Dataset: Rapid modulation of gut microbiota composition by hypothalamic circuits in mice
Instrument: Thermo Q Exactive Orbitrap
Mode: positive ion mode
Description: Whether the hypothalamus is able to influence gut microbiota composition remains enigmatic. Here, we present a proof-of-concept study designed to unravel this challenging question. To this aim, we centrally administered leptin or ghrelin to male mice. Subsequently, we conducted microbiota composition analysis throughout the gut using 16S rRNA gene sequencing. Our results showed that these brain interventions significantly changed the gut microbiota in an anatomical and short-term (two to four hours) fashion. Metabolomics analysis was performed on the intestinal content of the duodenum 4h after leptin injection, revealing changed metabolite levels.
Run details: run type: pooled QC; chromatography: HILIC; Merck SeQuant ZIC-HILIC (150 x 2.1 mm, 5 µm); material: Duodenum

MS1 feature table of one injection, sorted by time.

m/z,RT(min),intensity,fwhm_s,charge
109.0716,9.25,3.8e4,26,-
177.0433,9.31,1.3e6,19,-
318.2019,9.31,7.9e5,13,1
60.0447,9.31,5.3e5,68,-
74.0600,9.31,5.0e5,13,-
124.1000,9.31,4.7e5,16,-
88.0635,9.31,4.1e5,13,-
181.0376,9.31,4.1e5,16,-
144.0654,9.31,3.2e5,10,-
281.1492,9.31,2.6e5,16,-
71.0371,9.31,2.4e5,19,-
243.1337,9.31,2.3e5,13,-
430.2655,9.31,2.2e5,39,1
105.0901,9.31,1.8e5,13,-
403.1971,9.31,1.6e5,10,-
363.1690,9.31,1.4e5,32,-
184.9330,9.31,1.4e5,16,-
90.0606,9.31,1.3e5,13,-
73.0341,9.31,1.3e5,13,-
81.0470,9.31,1.3e5,19,-
717.3336,9.31,1.0e5,16,-
107.0872,9.31,4.4e4,13,-
713.0665,9.36,1.4e6,16,-
179.0404,9.36,1.2e6,19,-
715.0635,9.36,1.2e6,16,-
711.0694,9.36,1.2e6,16,-
717.0604,9.36,6.0e5,16,-
709.0728,9.36,5.9e5,16,1
338.0496,9.36,5.5e5,16,-
340.0469,9.36,4.0e5,13,-
719.0569,9.36,2.8e5,13,-
336.0528,9.36,2.6e5,16,-
285.0464,9.36,2.3e5,16,-
707.0751,9.36,1.4e5,13,-
287.0437,9.36,1.3e5,16,-
283.0497,9.36,1.3e5,16,-
106.0519,9.36,1.0e5,52,-
124.0404,9.36,9.2e4,13,-
504.2634,9.36,8.6e4,16,-
232.0435,9.36,7.0e4,16,-
167.0484,9.42,3.4e5,13,-
434.2064,9.47,6.6e5,13,-
128.0818,9.47,4.3e5,16,-
217.1545,9.47,2.6e5,26,-
186.1124,9.47,1.4e5,19,-
453.2334,9.47,1.1e5,19,-
202.1186,9.52,1.2e6,19,-
456.2813,9.52,1.1e6,10,1
377.1849,9.52,1.1e6,16,-
114.0914,9.52,1.1e6,16,-
146.1174,9.52,1.0e6,26,-
61.0399,9.52,9.6e5,61,-
332.1811,9.52,6.5e5,42,-
614.3507,9.52,5.9e5,10,-
373.2441,9.52,5.6e5,10,-
397.2442,9.52,4.5e5,16,-
533.3250,9.52,4.2e5,16,1
446.2607,9.52,3.8e5,19,1
297.1442,9.52,3.5e5,32,-
417.2339,9.52,3.3e5,16,-
520.5084,9.52,3.3e5,45,1
477.2813,9.52,3.2e5,13,-
461.2602,9.52,3.1e5,19,-
346.1970,9.52,2.8e5,16,-
318.1477,9.52,2.0e5,13,-
272.1336,9.52,1.7e5,10,-
82.0418,9.52,1.6e5,97,-
174.1124,9.52,1.3e5,29,-
407.2285,9.52,1.1e5,13,-
421.2102,9.52,7.4e4,42,-
171.1127,9.52,5.9e4,23,-
118.0919,9.58,1.3e6,13,-
295.1285,9.58,1.1e6,13,1
215.1389,9.58,9.3e5,19,1
423.2598,9.58,7.4e5,13,1
357.2128,9.58,5.9e5,29,-
786.6005,9.58,5.6e5,23,1
286.1757,9.58,5.4e5,23,1
118.0771,9.58,4.7e5,10,-
330.2022,9.58,4.3e5,19,-
543.3136,9.58,3.6e5,13,-
401.2390,9.58,3.0e5,26,-
380.2288,9.58,2.9e5,13,-
460.2763,9.58,2.9e5,23,-
589.3418,9.58,2.8e5,13,-
782.5692,9.58,2.6e5,19,1
383.2286,9.58,2.6e5,19,-
447.2242,9.58,1.9e5,16,-
391.1983,9.58,1.9e5,13,-
145.1336,9.58,1.7e5,26,-
382.1966,9.58,1.6e5,26,-
613.3549,9.58,1.6e5,19,-
432.2799,9.58,1.6e5,26,-
378.1659,9.58,1.6e5,23,-
349.1534,9.58,1.3e5,19,-
300.2011,9.58,1.1e5,32,-
492.2456,9.58,1.1e5,26,-
213.9827,9.58,1.1e5,61,-
446.2066,9.58,1.0e5,10,-
810.5996,9.58,1.0e5,16,-
115.0633,9.58,9.2e4,19,-
179.0637,9.58,8.7e4,52,-
312.1913,9.58,8.5e4,16,-
129.0659,9.58,8.0e4,39,-
262.1648,9.58,7.7e4,19,-
92.0368,9.58,7.2e4,52,-
518.2814,9.58,6.1e4,32,-
136.0427,9.63,8.5e5,10,-
182.9851,9.63,8.3e5,54,-
758.5693,9.63,7.6e5,19,1
247.1286,9.63,6.7e5,19,-
304.1863,9.63,5.5e5,39,1
159.1127,9.63,4.3e5,16,-
416.2498,9.63,4.2e5,23,-
292.1320,9.63,4.0e5,26,-
318.1656,9.63,3.4e5,16,-
272.1966,9.63,2.5e5,19,-
96.0808,9.63,2.4e5,13,-
322.1427,9.63,2.2e5,23,-
125.1065,9.63,2.0e5,16,-
72.0784,9.63,1.6e5,16,-
338.1706,9.63,1.4e5,26,-
131.1624,9.63,1.4e5,39,-
488.2708,9.63,1.2e5,45,-
217.1181,9.63,1.2e5,16,-
513.3021,9.63,1.1e5,16,-
380.1811,9.63,1.1e5,23,-
494.2605,9.63,1.1e5,16,-
474.2553,9.63,8.4e4,26,-
110.0600,9.63,8.3e4,32,-
520.2764,9.69,3.6e5,16,-
276.1339,9.69,3.1e5,10,-
644.3609,9.69,2.8e5,19,-
431.2496,9.69,2.2e5,23,-
587.3395,9.69,2.0e5,13,-
160.1332,9.69,1.7e5,19,-
129.1022,9.69,1.0e5,26,-
168.1230,9.69,8.2e4,23,-
158.0965,9.69,6.5e4,26,-
145.9855,9.69,5.6e4,26,-
74.0965,9.74,1.5e6,29,1
74.0601,9.74,1.1e6,13,-
359.2285,9.74,9.3e5,16,1
613.2820,9.74,8.9e5,13,1
472.2762,9.74,6.5e5,16,-
336.1583,9.74,6.3e5,19,-
117.1024,9.74,4.2e5,16,-
148.0426,9.74,4.0e5,109,-
88.0393,9.74,4.0e5,86,-
116.1070,9.74,3.9e5,19,-
126.0549,9.74,3.8e5,19,-
138.1157,9.74,2.7e5,22,-
61.0287,9.74,2.4e5,13,-
243.1337,9.74,2.1e5,16,-
111.0554,9.74,2.1e5,36,-
156.1383,9.74,1.9e5,23,-
490.2870,9.74,1.8e5,13,-
486.2913,9.74,1.7e5,16,-
187.1077,9.74,1.6e5,26,-
415.2660,9.74,1.5e5,13,-
69.0448,9.74,1.5e5,29,-
125.0708,9.74,1.4e5,26,-
151.0964,9.74,1.1e5,26,-
127.0865,9.74,1.1e5,23,-
122.0269,9.79,8.8e5,74,-
148.0604,9.79,8.0e5,13,-
343.1973,9.79,7.6e5,16,1
272.1600,9.79,7.3e5,16,-
102.0913,9.79,6.9e5,16,-
334.1967,9.79,5.7e5,13,-
116.0819,9.79,5.5e5,13,-
376.1861,9.79,5.2e5,26,-
458.2608,9.79,4.3e5,16,-
361.2076,9.79,4.0e5,45,-
399.2712,9.79,3.6e5,10,-
488.2497,9.79,3.5e5,22,1
142.1226,9.79,3.5e5,16,-
83.0398,9.79,2.6e5,70,-
348.1583,9.79,2.5e5,10,-
139.0502,9.79,2.3e5,16,-
531.3116,9.79,2.2e5,29,-
401.2754,9.79,2.1e5,10,-
371.2650,9.79,2.0e5,16,-
173.1285,9.79,1.7e5,13,-
487.2857,9.79,1.2e5,19,-
441.2158,9.79,1.0e5,23,-
62.0603,9.79,1.0e5,29,-
502.2868,9.79,9.2e4,16,-
448.2231,9.79,9.2e4,23,-
93.0448,9.79,9.0e4,74,-
333.1847,9.79,7.1e4,26,-
557.3279,9.79,5.4e4,23,-
143.0814,9.79,5.0e4,23,-
144.9821,9.85,1.5e6,58,-
290.1707,9.85,1.5e6,16,1
261.1443,9.85,1.1e6,19,-
331.1971,9.85,7.0e5,19,-
146.9803,9.85,6.6e5,61,-
587.3031,9.85,5.9e5,13,-
447.2446,9.85,4.5e5,13,-
